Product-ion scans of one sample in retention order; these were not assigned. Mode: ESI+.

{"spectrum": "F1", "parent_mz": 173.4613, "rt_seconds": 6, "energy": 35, "peak_list": [[53.1546, 159], [62.4375, 181], [68.5417, 146], [83.9432, 183], [84.7333, 156], [87.4148, 141], [105.3811, 152], [118.2618, 154], [169.5202, 159], [173.4649, 999]]}

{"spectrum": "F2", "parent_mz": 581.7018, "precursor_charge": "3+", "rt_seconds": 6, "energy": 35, "peak_list": [[173.4619, 999], [177.1116, 274], [221.1379, 242], [263.9057, 152], [282.2790, 308], [435.2955, 164], [537.5350, 276], [597.9940, 149], [998.6748, 167], [1259.9575, 190], [1309.0394, 154], [1310.1194, 209], [1394.8508, 178], [1626.1469, 153]]}

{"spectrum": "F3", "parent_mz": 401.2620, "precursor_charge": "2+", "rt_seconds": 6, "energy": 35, "peak_list": [[89.0592, 787], [133.0854, 999], [147.3196, 392], [147.3373, 551], [147.3461, 636], [147.3558, 921], [147.3654, 832], [173.4587, 749], [177.1116, 450], [179.9265, 400], [180.1823, 391], [206.4311, 413], [328.3546, 438], [377.8260, 502]]}

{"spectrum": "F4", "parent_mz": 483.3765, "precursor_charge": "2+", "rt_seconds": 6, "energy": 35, "peak_list": [[104.2494, 69], [106.9322, 67], [121.3334, 76], [133.0856, 425], [140.0927, 88], [154.5079, 87], [171.1770, 92], [173.4609, 999], [177.1115, 199], [315.8567, 114], [340.2083, 179], [340.7115, 147], [391.9734, 115], [868.3745, 146]]}

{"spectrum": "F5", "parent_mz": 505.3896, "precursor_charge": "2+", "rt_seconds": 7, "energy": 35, "peak_list": [[133.0854, 999], [147.3457, 340], [147.3560, 548], [147.3653, 559], [147.3737, 270], [173.4632, 578], [177.1117, 462], [207.8216, 273], [272.0242, 275], [288.5271, 269], [324.8156, 300], [391.1422, 290], [392.2940, 286], [952.8596, 370]]}

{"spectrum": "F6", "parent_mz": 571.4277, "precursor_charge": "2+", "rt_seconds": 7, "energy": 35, "peak_list": [[117.0905, 185], [133.0854, 999], [173.4571, 655], [173.4665, 348], [177.1117, 278], [178.1153, 172], [221.1378, 254], [243.6521, 125], [353.2176, 132], [428.7640, 173], [563.4147, 283], [591.3518, 135], [905.6890, 185], [993.7424, 139]]}

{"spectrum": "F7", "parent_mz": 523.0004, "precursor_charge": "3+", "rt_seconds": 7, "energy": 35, "peak_list": [[133.0854, 680], [173.4580, 999], [173.4670, 233], [177.1118, 451], [198.6824, 137], [199.1249, 171], [205.5808, 160], [221.1379, 405], [309.1902, 180], [329.7839, 132], [567.0502, 165], [715.3766, 154], [878.4374, 158], [1522.8180, 143]]}

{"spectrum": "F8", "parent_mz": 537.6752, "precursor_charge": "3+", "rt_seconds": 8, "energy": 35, "peak_list": [[173.4554, 328], [173.4650, 550], [177.1117, 204], [221.1377, 169], [281.2942, 330], [282.2784, 999], [283.2817, 158], [299.3052, 217], [463.4808, 97], [520.8176, 98], [1084.7380, 117], [1335.4144, 99], [1529.5531, 107], [1592.7260, 100]]}

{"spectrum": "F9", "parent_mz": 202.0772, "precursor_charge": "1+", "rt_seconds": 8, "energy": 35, "peak_list": [[64.5051, 40], [71.2673, 30], [81.8760, 33], [96.3164, 30], [102.5062, 30], [104.4796, 30], [138.5294, 31], [148.9888, 34], [173.4594, 308], [202.0771, 999]]}

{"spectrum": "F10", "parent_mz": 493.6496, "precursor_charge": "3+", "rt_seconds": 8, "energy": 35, "peak_list": [[133.0854, 871], [140.4146, 114], [147.4543, 128], [159.6348, 122], [166.2648, 132], [173.4553, 482], [173.4647, 999], [177.1121, 343], [221.1374, 393], [333.0757, 173], [354.4097, 181], [375.6733, 158], [477.4130, 203], [1442.8057, 210]]}

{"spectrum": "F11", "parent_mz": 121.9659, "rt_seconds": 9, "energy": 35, "peak_list": [[51.0089, 595], [70.0683, 574], [79.0541, 566], [80.0490, 999], [94.0649, 697], [109.9849, 565]]}

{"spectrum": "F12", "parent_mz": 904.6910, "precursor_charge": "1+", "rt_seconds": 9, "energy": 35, "peak_list": [[115.0961, 768], [133.0857, 999], [135.8930, 637], [208.0360, 703], [286.7718, 861], [677.9573, 962], [820.5895, 996]]}

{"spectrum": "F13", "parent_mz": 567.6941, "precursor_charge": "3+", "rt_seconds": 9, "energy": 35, "peak_list": [[141.1817, 182], [148.2951, 182], [155.0984, 277], [173.4558, 886], [173.4655, 999], [177.1116, 525], [203.0001, 209], [220.1881, 188], [264.8249, 234], [349.0562, 223], [759.1290, 221], [1115.4742, 236]]}

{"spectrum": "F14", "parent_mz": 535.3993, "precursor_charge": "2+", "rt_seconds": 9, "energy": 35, "peak_list": [[133.0856, 999], [147.3462, 352], [147.3571, 335], [147.3663, 335], [147.3767, 282], [173.4597, 439], [177.1124, 408], [227.1635, 271], [266.5093, 241], [494.2273, 253], [571.6440, 249], [616.8201, 335], [1060.2908, 251], [1068.6248, 239]]}

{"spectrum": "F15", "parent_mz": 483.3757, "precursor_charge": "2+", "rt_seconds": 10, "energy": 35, "peak_list": [[133.0854, 342], [152.9823, 92], [173.4578, 999], [173.4672, 317], [177.1116, 184], [183.2585, 95], [199.1251, 92], [229.4793, 91], [278.6386, 99], [283.1750, 99], [307.5852, 106], [437.4701, 92], [509.6176, 104], [666.7872, 115]]}

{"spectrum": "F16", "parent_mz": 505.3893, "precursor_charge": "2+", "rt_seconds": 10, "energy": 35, "peak_list": [[133.0855, 616], [133.0902, 109], [173.4612, 999], [177.1117, 304], [221.1377, 190], [224.4338, 100], [362.2211, 180], [377.1953, 104], [394.2210, 98], [547.3300, 131], [554.5710, 107], [591.3601, 166], [824.5696, 116], [933.0201, 100]]}

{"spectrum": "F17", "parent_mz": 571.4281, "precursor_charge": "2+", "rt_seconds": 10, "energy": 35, "peak_list": [[133.0853, 809], [173.4614, 999], [177.1115, 350], [221.1378, 173], [393.1903, 117], [437.2759, 143], [494.4767, 97], [539.5311, 100], [554.0190, 105], [563.4165, 148], [590.0234, 132], [682.5818, 115], [753.5785, 138], [1012.5030, 99]]}

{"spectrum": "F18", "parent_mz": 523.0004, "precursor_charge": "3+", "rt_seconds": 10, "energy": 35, "peak_list": [[133.0854, 555], [155.0986, 145], [171.3288, 98], [173.4602, 999], [177.1117, 251], [221.1378, 142], [299.6131, 102], [358.0335, 102], [380.0181, 101], [699.7724, 131], [762.8362, 122], [1036.1885, 106], [1319.3019, 125], [1542.9854, 109]]}

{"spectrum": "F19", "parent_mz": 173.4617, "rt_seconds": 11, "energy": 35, "peak_list": [[50.3879, 894], [58.8543, 816], [71.4027, 823], [71.9951, 899], [78.9698, 877], [79.2026, 848], [82.6909, 932], [118.2272, 999], [131.4767, 939]]}

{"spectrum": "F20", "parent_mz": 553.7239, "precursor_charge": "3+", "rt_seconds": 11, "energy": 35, "peak_list": [[173.4601, 999], [177.1115, 263], [221.1383, 101], [223.0627, 99], [270.2354, 95], [285.0090, 135], [299.0602, 173], [308.8412, 95], [355.0695, 391], [371.1016, 290], [1265.9926, 96], [1372.0397, 103], [1445.4489, 115], [1660.2035, 116]]}

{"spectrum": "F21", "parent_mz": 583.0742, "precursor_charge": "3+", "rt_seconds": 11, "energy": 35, "peak_list": [[153.6569, 110], [155.3124, 150], [173.4574, 999], [173.4665, 469], [174.3358, 118], [177.1115, 192], [200.1776, 143], [256.4632, 130], [312.5374, 147], [860.7405, 142], [1303.0491, 190], [1392.1273, 174], [1474.8010, 173]]}

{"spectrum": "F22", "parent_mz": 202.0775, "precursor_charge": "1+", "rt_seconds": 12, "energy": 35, "peak_list": [[54.1836, 25], [56.5286, 34], [58.3436, 25], [60.1904, 28], [65.9590, 38], [71.2860, 28], [141.9709, 28], [142.2553, 32], [145.2262, 30], [157.5363, 30], [173.4587, 58], [173.4658, 36], [202.0771, 999]]}

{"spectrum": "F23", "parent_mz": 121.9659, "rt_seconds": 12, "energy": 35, "peak_list": [[58.0120, 452], [79.0540, 811], [94.0648, 999], [108.0805, 491]]}

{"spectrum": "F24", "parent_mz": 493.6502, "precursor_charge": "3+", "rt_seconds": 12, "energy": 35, "peak_list": [[133.0854, 410], [171.3987, 95], [173.4626, 999], [177.1114, 236], [199.1244, 120], [221.1369, 205], [231.3048, 102], [235.8801, 101], [279.9841, 121], [319.2450, 105], [335.3108, 107], [454.9126, 126], [483.9454, 110], [663.1425, 124]]}

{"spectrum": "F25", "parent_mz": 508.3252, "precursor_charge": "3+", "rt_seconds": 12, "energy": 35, "peak_list": [[133.0853, 811], [147.3505, 211], [147.3594, 312], [147.3695, 220], [173.4567, 275], [173.4648, 267], [177.1115, 312], [221.1376, 289], [274.7514, 156], [297.7766, 155], [491.4305, 999], [802.6227, 174], [959.2477, 163], [1278.0284, 188]]}

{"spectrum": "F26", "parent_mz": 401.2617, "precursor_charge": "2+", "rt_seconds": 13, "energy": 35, "peak_list": [[88.6358, 90], [89.0592, 401], [97.3581, 117], [99.3064, 112], [100.4447, 108], [106.5764, 117], [129.4577, 149], [133.0854, 472], [145.3999, 154], [160.1884, 171], [173.4628, 999], [344.5826, 218], [462.9856, 254], [557.9499, 220]]}

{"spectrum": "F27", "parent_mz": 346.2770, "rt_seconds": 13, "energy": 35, "peak_list": [[61.0613, 268], [75.0258, 895], [85.0957, 262], [91.0962, 261], [93.0363, 547], [117.0725, 519], [158.8568, 267], [304.2300, 999]]}

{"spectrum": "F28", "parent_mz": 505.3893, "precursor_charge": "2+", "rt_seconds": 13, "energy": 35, "peak_list": [[133.0855, 999], [173.4573, 725], [173.4667, 376], [177.1115, 617], [220.9648, 109], [221.1377, 372], [288.5615, 107], [362.2214, 340], [362.7236, 113], [492.0598, 119], [503.3054, 184], [510.2997, 137], [748.3208, 112], [986.0031, 123]]}

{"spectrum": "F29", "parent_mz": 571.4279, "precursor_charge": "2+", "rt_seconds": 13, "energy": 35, "peak_list": [[117.0907, 193], [133.0855, 999], [134.0889, 217], [173.4562, 840], [173.4662, 695], [177.1116, 575], [221.1382, 195], [221.6398, 197], [243.1506, 214], [334.6327, 185], [428.7619, 252], [653.4116, 186], [679.2670, 177], [916.0342, 179]]}

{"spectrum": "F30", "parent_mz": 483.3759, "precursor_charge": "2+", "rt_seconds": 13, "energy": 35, "peak_list": [[133.0855, 907], [173.4606, 999], [177.1113, 289], [221.1377, 363], [241.6607, 208], [284.1772, 260], [292.3798, 193], [320.6492, 250], [340.2092, 502], [377.5960, 213], [530.7088, 214], [550.2842, 191], [633.5831, 189], [642.4678, 207]]}

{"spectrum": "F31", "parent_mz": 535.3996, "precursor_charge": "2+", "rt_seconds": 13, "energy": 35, "peak_list": [[133.0854, 999], [147.3435, 527], [147.3542, 564], [147.3624, 507], [147.3725, 382], [147.3828, 424], [173.4571, 409], [173.4644, 410], [177.1120, 452], [424.8197, 360], [757.6080, 417], [765.7708, 407], [818.7886, 437], [1046.4949, 377]]}

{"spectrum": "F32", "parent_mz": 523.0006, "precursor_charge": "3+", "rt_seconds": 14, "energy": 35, "peak_list": [[133.0854, 624], [140.9332, 81], [173.4603, 999], [173.4683, 161], [177.1117, 263], [189.6845, 80], [199.1244, 109], [203.6039, 84], [221.1378, 113], [336.9991, 89], [922.4694, 117], [968.7739, 108], [1091.4341, 97], [1306.9364, 120]]}

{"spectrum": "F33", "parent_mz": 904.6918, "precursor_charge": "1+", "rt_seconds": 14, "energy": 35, "peak_list": [[103.9807, 521], [133.0853, 999], [185.1327, 697], [185.9543, 745], [200.2452, 697], [212.8573, 690], [398.3959, 714], [522.1796, 686], [591.2606, 741]]}

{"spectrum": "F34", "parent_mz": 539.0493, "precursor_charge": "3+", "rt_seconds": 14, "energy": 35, "peak_list": [[145.6696, 263], [148.0889, 283], [173.4606, 999], [177.1114, 679], [179.6175, 307], [189.7952, 298], [199.1250, 438], [221.1375, 546], [283.2824, 388], [337.5971, 390], [338.0414, 371], [588.5209, 379], [728.6830, 383], [977.0854, 397]]}

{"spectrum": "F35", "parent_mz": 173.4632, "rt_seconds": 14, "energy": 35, "peak_list": [[54.9878, 876], [72.9240, 781], [89.0732, 846], [99.9739, 999]]}

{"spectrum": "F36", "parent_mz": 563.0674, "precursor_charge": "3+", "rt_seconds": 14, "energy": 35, "peak_list": [[173.4600, 999], [177.1120, 169], [221.1368, 114], [295.4807, 88], [407.3117, 93], [547.3305, 444], [618.9036, 87], [663.4416, 89], [953.7042, 108], [1177.6835, 123], [1271.2294, 106], [1495.1688, 110], [1603.9203, 113], [1643.0016, 98]]}

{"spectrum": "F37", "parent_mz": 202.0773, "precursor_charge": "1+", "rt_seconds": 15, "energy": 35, "peak_list": [[54.2234, 29], [61.7203, 26], [85.4472, 27], [102.9824, 30], [106.5482, 30], [118.2314, 29], [158.5756, 27], [167.4570, 30], [168.4836, 27], [173.4562, 174], [173.4659, 163], [176.7560, 32], [179.0785, 27], [202.0770, 999]]}

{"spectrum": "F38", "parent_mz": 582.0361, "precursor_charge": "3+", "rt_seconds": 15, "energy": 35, "peak_list": [[164.9963, 219], [173.4555, 660], [173.4649, 999], [177.1113, 280], [208.4308, 212], [211.1930, 204], [231.0736, 260], [282.2782, 304], [508.1941, 281], [728.8537, 263], [730.0025, 258], [1075.5028, 315], [1343.1195, 266]]}

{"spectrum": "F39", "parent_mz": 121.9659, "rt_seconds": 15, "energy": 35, "peak_list": [[69.9033, 537], [85.0170, 605], [93.0571, 632], [94.0647, 999], [111.9322, 552], [119.0176, 573]]}

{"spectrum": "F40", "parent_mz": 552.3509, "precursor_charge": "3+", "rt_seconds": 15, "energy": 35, "peak_list": [[173.4566, 999], [173.4662, 828], [177.1118, 474], [287.6337, 150], [311.7990, 153], [324.4387, 151], [334.7193, 153], [375.8067, 163], [437.4356, 157], [535.4556, 515], [571.4086, 178], [598.1244, 171], [785.7582, 168], [961.3735, 182]]}

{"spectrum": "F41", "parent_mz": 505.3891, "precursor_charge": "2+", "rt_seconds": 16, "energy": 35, "peak_list": [[133.0855, 621], [166.1355, 69], [173.4594, 999], [177.1114, 281], [221.1368, 134], [252.1665, 75], [309.6872, 101], [362.7239, 115], [366.5929, 78], [503.3069, 99], [547.3298, 96], [591.3565, 97], [640.6836, 90], [834.1390, 72]]}

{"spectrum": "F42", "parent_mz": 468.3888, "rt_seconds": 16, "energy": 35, "peak_list": [[72.8907, 343], [89.0594, 833], [133.0856, 659], [161.8774, 341], [220.1509, 316], [281.3390, 361], [283.1740, 999], [335.2155, 339], [336.7462, 345]]}

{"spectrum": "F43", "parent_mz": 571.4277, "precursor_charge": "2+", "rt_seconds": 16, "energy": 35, "peak_list": [[133.0854, 557], [134.0885, 127], [173.4611, 999], [177.1114, 420], [221.1377, 265], [251.2339, 88], [282.9857, 89], [321.6462, 91], [348.4295, 99], [429.2658, 119], [440.3735, 105], [697.4390, 202], [861.6704, 125], [1059.7136, 100]]}

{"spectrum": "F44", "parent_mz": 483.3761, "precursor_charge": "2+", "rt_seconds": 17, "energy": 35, "peak_list": [[133.0854, 558], [173.4611, 999], [177.1115, 275], [199.1239, 106], [283.1737, 125], [340.2089, 172], [387.0347, 114], [423.7388, 119], [448.7175, 137], [463.6861, 118], [493.0215, 131], [518.3956, 108], [560.0614, 128], [720.8428, 124]]}

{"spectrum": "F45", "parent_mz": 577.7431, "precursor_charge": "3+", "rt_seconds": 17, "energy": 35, "peak_list": [[165.8843, 118], [167.5492, 116], [173.4583, 999], [173.4675, 177], [176.3429, 94], [177.1116, 306], [181.1086, 100], [183.2381, 114], [344.6585, 127], [370.2059, 120], [378.2986, 135], [923.0220, 129], [1041.0358, 137], [1293.9946, 155]]}

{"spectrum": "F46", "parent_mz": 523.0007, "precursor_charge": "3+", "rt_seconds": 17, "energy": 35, "peak_list": [[133.0855, 999], [173.4566, 917], [173.4660, 823], [177.1117, 491], [221.1380, 290], [237.4773, 204], [237.4916, 196], [339.3759, 190], [504.2169, 226], [927.4181, 194], [1085.2338, 248], [1113.8682, 249], [1226.4114, 249], [1485.3096, 225]]}

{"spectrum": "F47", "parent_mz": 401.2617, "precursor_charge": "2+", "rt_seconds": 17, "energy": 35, "peak_list": [[89.0593, 280], [124.3753, 99], [131.8923, 94], [133.0856, 201], [161.8189, 110], [165.7319, 100], [173.4563, 999], [173.4660, 908], [198.1049, 106], [268.4780, 104], [280.5430, 120], [289.4779, 124], [451.9153, 134], [668.2925, 122]]}

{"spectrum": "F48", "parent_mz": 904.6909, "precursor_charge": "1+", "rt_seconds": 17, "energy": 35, "peak_list": [[101.8935, 523], [115.9984, 421], [126.8879, 531], [127.0678, 514], [133.0852, 999], [160.0297, 631], [169.1763, 612], [177.1117, 960], [210.2569, 778], [315.3615, 893], [315.3855, 782], [318.9901, 649], [351.3919, 674], [459.0768, 761]]}

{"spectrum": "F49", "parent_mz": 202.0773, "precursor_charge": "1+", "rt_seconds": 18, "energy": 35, "peak_list": [[77.9843, 34], [114.9559, 37], [125.0791, 28], [202.0771, 999]]}

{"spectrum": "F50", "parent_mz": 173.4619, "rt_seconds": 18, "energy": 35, "peak_list": [[60.0119, 797], [69.9727, 999], [105.9549, 843], [113.8680, 812]]}

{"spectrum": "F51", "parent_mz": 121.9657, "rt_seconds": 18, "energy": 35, "peak_list": [[65.0502, 776], [67.0769, 999], [70.0411, 862]]}

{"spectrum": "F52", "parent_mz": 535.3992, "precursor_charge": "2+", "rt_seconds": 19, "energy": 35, "peak_list": [[133.0854, 999], [147.3421, 319], [147.3507, 375], [147.3605, 516], [173.4629, 591], [179.7302, 316], [263.1942, 307], [295.7255, 361], [356.2921, 323], [365.0627, 331], [612.5639, 304], [693.1251, 309], [707.1487, 355], [959.4814, 366]]}

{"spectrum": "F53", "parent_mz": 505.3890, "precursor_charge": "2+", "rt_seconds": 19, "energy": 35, "peak_list": [[133.0854, 999], [173.4572, 622], [173.4667, 262], [177.1116, 377], [199.1244, 134], [221.1379, 424], [242.0997, 102], [362.2218, 411], [362.7242, 146], [503.3071, 134], [547.3303, 162], [679.4060, 145], [689.8080, 118], [724.4393, 109]]}

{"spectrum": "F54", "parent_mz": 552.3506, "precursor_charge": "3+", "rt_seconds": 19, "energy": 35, "peak_list": [[173.4559, 911], [173.4658, 912], [173.9682, 188], [177.1115, 612], [212.4944, 195], [221.1375, 434], [242.7612, 208], [243.1507, 218], [251.6642, 228], [283.1744, 250], [293.5273, 195], [435.0056, 197], [535.4561, 999], [1073.4742, 231]]}

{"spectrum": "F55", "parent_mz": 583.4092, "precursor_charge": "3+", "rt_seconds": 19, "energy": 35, "peak_list": [[142.1910, 101], [168.8023, 111], [173.4573, 999], [173.4670, 440], [177.1120, 133], [232.3592, 125], [281.7290, 112], [284.9257, 121], [339.5667, 127], [454.0370, 125], [505.6516, 125], [759.6339, 121], [1477.8568, 144]]}

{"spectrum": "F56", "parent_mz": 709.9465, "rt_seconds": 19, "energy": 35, "peak_list": [[87.0441, 200], [89.0600, 999], [133.0863, 471], [177.1127, 218], [221.1393, 216], [546.2413, 125], [621.3989, 117], [664.4653, 255], [693.1784, 126], [702.6562, 115]]}

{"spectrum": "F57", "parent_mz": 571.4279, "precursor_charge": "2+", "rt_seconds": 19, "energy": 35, "peak_list": [[133.0854, 826], [134.0887, 132], [159.2149, 87], [173.4621, 999], [177.1117, 363], [221.1375, 171], [244.6900, 82], [342.1427, 98], [360.1606, 89], [366.3364, 93], [429.2624, 120], [506.6564, 93], [531.1147, 91], [696.4371, 121]]}

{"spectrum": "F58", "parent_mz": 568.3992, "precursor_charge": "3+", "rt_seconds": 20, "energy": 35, "peak_list": [[173.4593, 999], [177.1117, 171], [199.1247, 95], [221.1385, 86], [278.2893, 84], [339.3758, 80], [412.1843, 96], [472.2470, 86], [480.4275, 82], [536.8769, 83], [551.4508, 297], [574.9388, 85]]}

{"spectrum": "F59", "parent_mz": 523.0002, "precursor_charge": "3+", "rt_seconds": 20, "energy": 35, "peak_list": [[133.0855, 599], [173.4586, 999], [177.1118, 384], [199.1244, 168], [221.1380, 307], [231.9371, 117], [241.6591, 133], [315.3708, 128], [353.2176, 155], [390.4244, 133], [417.6270, 138], [466.9146, 145], [1213.1531, 142], [1286.0129, 152]]}

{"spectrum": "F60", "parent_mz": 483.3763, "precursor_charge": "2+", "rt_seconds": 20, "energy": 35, "peak_list": [[133.0855, 999], [147.3424, 418], [147.3524, 568], [147.3620, 548], [147.3726, 483], [173.4616, 715], [177.1117, 569], [283.1743, 398], [284.1777, 424], [339.7416, 353], [340.2083, 499], [503.3039, 488], [569.7650, 432], [579.1113, 375]]}

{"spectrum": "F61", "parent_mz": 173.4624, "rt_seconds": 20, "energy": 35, "peak_list": [[50.3379, 935], [54.1706, 999], [55.3269, 842], [60.8583, 793], [65.1921, 959], [65.2209, 712], [66.6560, 767], [90.5791, 854], [91.4663, 911], [142.8035, 834], [144.2795, 928], [163.0594, 741]]}

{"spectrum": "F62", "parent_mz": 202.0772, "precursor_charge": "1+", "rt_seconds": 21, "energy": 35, "peak_list": [[81.9528, 36], [84.0450, 36], [96.9441, 35], [103.0161, 31], [130.1707, 37], [147.1923, 37], [202.0773, 999]]}

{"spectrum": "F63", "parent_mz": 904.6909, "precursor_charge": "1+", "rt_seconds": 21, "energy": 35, "peak_list": [[109.8524, 495], [116.0356, 505], [127.8627, 469], [133.0857, 848], [135.8949, 643], [177.1120, 701], [178.9252, 701], [183.8306, 671], [220.8434, 679], [359.0279, 999], [390.8131, 759], [465.6987, 834], [521.2791, 874], [779.4131, 823]]}

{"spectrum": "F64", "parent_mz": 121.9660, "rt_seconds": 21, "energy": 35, "peak_list": [[76.0313, 674], [79.0541, 999], [88.8828, 637]]}

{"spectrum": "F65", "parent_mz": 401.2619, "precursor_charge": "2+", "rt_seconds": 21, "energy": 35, "peak_list": [[89.0594, 223], [103.9295, 59], [110.2864, 51], [117.9662, 56], [133.0855, 114], [159.7560, 64], [173.4545, 285], [173.4639, 999], [185.2422, 84], [192.4934, 82], [251.4957, 82], [383.5009, 100], [439.5511, 88], [444.7923, 101]]}

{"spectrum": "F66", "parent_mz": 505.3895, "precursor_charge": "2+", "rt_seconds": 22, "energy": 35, "peak_list": [[133.0855, 936], [173.4592, 999], [173.4682, 218], [177.1117, 512], [221.1378, 201], [331.6422, 126], [341.3411, 145], [362.2220, 497], [362.7237, 189], [503.3016, 127], [547.3339, 234], [591.3587, 197], [608.3888, 130], [635.3842, 190]]}

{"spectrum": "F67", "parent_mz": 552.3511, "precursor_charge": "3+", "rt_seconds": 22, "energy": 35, "peak_list": [[173.4598, 999], [173.7166, 81], [177.1115, 224], [188.3950, 87], [221.1378, 167], [283.1744, 91], [297.4779, 95], [308.3465, 96], [340.4916, 110], [414.8716, 113], [527.2780, 99], [535.4554, 584], [828.5146, 109], [1177.0682, 113]]}

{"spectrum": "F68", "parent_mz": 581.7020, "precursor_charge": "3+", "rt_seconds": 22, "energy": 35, "peak_list": [[173.4556, 614], [173.4653, 999], [177.1114, 435], [243.1510, 295], [260.0392, 234], [425.4098, 309], [435.5711, 243], [445.6433, 249], [549.8779, 235], [615.7011, 248], [695.9128, 245], [825.5934, 257], [909.1801, 236], [1038.0522, 276]]}

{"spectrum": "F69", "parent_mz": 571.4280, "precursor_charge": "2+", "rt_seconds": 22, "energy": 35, "peak_list": [[133.0856, 999], [173.4572, 781], [173.4667, 281], [177.1114, 496], [178.1150, 155], [185.7899, 114], [221.1378, 213], [242.4858, 106], [385.6597, 143], [428.7632, 160], [457.1870, 133], [563.4158, 315], [799.8390, 132], [905.6873, 157]]}

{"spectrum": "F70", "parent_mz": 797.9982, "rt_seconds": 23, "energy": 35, "peak_list": [[89.0593, 999], [96.9185, 254], [105.1067, 270], [110.1480, 255], [133.0853, 437], [136.0593, 309], [149.1443, 298], [150.9271, 336], [177.1113, 556], [210.2589, 422], [321.0155, 367], [329.8354, 410]]}

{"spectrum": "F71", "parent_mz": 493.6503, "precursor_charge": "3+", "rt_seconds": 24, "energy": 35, "peak_list": [[131.4073, 112], [133.0854, 535], [142.2917, 109], [155.0985, 152], [173.4588, 999], [176.4778, 110], [177.1115, 434], [202.0401, 146], [290.4903, 137], [326.7286, 135], [471.7939, 165], [554.8185, 147], [560.9374, 134], [1038.4727, 148]]}

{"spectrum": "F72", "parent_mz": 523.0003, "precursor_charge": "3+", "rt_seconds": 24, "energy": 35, "peak_list": [[133.0854, 999], [173.4638, 368], [177.1116, 723], [183.4337, 244], [221.6391, 218], [238.1201, 249], [243.6528, 254], [431.9543, 249], [490.8990, 235], [724.1616, 217], [757.1998, 229], [957.5444, 238], [1061.8363, 253], [1153.5537, 248]]}

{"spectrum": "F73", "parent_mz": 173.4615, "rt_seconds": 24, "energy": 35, "peak_list": [[51.2683, 112], [51.6771, 102], [53.0187, 107], [64.8782, 98], [66.9524, 115], [68.7897, 108], [76.1428, 103], [78.7103, 116], [98.3666, 100], [121.6885, 97], [128.6111, 100], [139.5059, 113], [158.4831, 108], [173.4637, 999]]}

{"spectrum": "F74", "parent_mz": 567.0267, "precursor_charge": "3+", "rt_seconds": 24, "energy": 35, "peak_list": [[147.3399, 389], [147.3567, 720], [147.3658, 749], [147.3743, 435], [171.6894, 405], [173.4602, 999], [177.1117, 662], [181.3726, 394], [202.5546, 368], [221.1377, 579], [282.7591, 443], [352.0590, 407], [551.4525, 412], [723.2144, 421]]}

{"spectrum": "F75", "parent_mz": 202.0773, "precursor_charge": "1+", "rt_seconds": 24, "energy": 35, "peak_list": [[57.0154, 31], [64.9402, 29], [93.0164, 31], [93.0199, 28], [145.9975, 27], [173.8032, 34], [194.8001, 31], [202.0770, 999]]}

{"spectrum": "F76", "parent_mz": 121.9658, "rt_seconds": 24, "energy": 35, "peak_list": [[79.0540, 532], [93.1061, 561], [94.0649, 999], [95.9093, 531], [98.1312, 519]]}

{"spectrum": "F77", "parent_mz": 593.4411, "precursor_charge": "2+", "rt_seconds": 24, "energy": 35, "peak_list": [[133.0854, 999], [147.3565, 950], [147.3655, 662], [147.3757, 829], [147.3862, 716], [173.4570, 912], [173.4640, 892], [199.1247, 990], [268.7667, 641], [291.3568, 615], [314.5508, 653], [330.5634, 711], [351.7514, 652], [966.2711, 670]]}

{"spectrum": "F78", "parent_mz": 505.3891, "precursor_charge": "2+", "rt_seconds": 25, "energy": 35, "peak_list": [[133.0855, 999], [173.4563, 725], [173.4660, 667], [177.1115, 554], [194.0652, 112], [221.1379, 334], [341.3435, 134], [362.2228, 365], [362.7236, 127], [366.2686, 119], [411.0158, 120], [503.3055, 125], [591.3596, 157], [635.3849, 215]]}

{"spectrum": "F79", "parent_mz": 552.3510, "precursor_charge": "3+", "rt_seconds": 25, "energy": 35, "peak_list": [[144.8539, 85], [173.4614, 999], [177.1118, 321], [199.1247, 133], [199.7630, 92], [202.1411, 97], [207.6372, 103], [221.1379, 302], [239.5514, 86], [349.0673, 100], [408.9283, 122], [448.9442, 143], [535.4561, 503], [990.5551, 109]]}

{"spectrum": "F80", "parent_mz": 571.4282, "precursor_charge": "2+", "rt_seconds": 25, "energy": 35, "peak_list": [[133.0855, 999], [134.0890, 141], [173.4591, 893], [177.1120, 422], [199.1253, 160], [221.1373, 235], [239.1493, 124], [265.1648, 111], [320.1403, 122], [422.7803, 138], [428.7618, 158], [563.4162, 192], [949.7170, 127], [1028.4254, 117]]}

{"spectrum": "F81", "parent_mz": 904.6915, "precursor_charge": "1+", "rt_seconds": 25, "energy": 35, "peak_list": [[104.9966, 477], [133.0856, 999], [154.8261, 620], [178.8676, 699], [192.2105, 684], [394.4081, 793]]}

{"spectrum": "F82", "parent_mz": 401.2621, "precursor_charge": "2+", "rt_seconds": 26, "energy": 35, "peak_list": [[89.0593, 416], [133.0854, 273], [133.2112, 132], [156.1294, 139], [173.4561, 999], [173.4659, 882], [180.8035, 154], [206.6078, 129], [216.2648, 135], [329.5239, 159], [475.8434, 150], [569.0455, 134], [672.5160, 143], [734.9032, 151]]}

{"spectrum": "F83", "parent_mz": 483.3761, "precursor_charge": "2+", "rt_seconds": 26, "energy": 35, "peak_list": [[133.0854, 438], [173.4573, 999], [173.4668, 395], [177.1115, 292], [221.1372, 180], [239.7810, 140], [251.5943, 131], [283.1744, 232], [284.1780, 227], [340.2083, 219], [341.3415, 157], [461.4451, 131], [505.4444, 137], [532.1674, 142]]}

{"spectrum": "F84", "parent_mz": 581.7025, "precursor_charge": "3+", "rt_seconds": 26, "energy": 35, "peak_list": [[173.4561, 999], [173.4658, 855], [177.1115, 390], [190.1669, 137], [200.4598, 147], [221.1375, 197], [268.5450, 164], [351.6657, 148], [353.2141, 137], [388.5880, 145], [441.0255, 171], [855.7424, 193], [1252.3167, 147], [1410.7142, 155]]}

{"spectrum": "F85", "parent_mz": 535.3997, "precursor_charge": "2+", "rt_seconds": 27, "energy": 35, "peak_list": [[133.0854, 303], [173.4627, 999], [177.1116, 181], [217.2041, 87], [273.4140, 86], [333.7933, 106], [397.7179, 97], [439.3525, 99], [454.9744, 90], [471.7953, 107], [483.3683, 93], [639.5706, 104], [714.0513, 86], [806.1287, 99]]}

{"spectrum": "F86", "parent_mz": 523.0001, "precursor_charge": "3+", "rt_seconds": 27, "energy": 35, "peak_list": [[133.0854, 409], [173.4588, 999], [177.1117, 321], [199.1242, 130], [221.1372, 139], [228.2922, 116], [233.5461, 120], [283.5251, 107], [303.7021, 118], [471.2781, 105], [484.3309, 117], [494.9720, 118], [695.0059, 129], [1279.2135, 145]]}

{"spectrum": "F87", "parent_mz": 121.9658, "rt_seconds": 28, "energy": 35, "peak_list": [[86.9581, 999], [94.0646, 995], [95.8663, 851], [104.0996, 915]]}

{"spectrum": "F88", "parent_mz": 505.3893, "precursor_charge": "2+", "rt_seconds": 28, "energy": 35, "peak_list": [[133.0853, 999], [161.4823, 105], [173.4610, 400], [177.1115, 432], [184.9565, 124], [199.1246, 158], [221.1382, 191], [340.2092, 143], [341.3413, 121], [347.2187, 132], [362.2216, 460], [362.7239, 128], [426.6901, 134], [535.3630, 135]]}

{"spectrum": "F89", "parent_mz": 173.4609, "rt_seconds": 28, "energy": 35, "peak_list": [[54.0251, 999], [56.0454, 739], [82.0885, 875], [154.2023, 712]]}

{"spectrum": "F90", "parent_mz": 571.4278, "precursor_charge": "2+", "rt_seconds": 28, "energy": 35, "peak_list": [[133.0854, 999], [134.0887, 129], [155.0987, 109], [173.4574, 853], [173.4668, 324], [177.1114, 506], [178.1151, 112], [221.1376, 330], [221.6393, 219], [222.1416, 107], [243.1502, 133], [265.1639, 129], [340.1362, 114], [724.4442, 113]]}

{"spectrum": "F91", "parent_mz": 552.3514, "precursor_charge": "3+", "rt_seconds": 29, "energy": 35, "peak_list": [[173.4563, 315], [173.4649, 300], [177.1117, 542], [199.1248, 198], [221.1374, 267], [241.8246, 197], [265.1642, 199], [277.2954, 200], [307.8473, 231], [535.4550, 999], [992.0308, 216], [1080.3516, 218], [1623.9875, 243], [1649.8036, 223]]}

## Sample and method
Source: Homo sapiens
MS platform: Obitrap ID-X Tribrid
Time: 219 days post-mortem
Method: HILIC, positive ESI, metabolomics
Clinical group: deceased body donor
Decomposition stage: Skeletonised
Material: tibial bone
Title: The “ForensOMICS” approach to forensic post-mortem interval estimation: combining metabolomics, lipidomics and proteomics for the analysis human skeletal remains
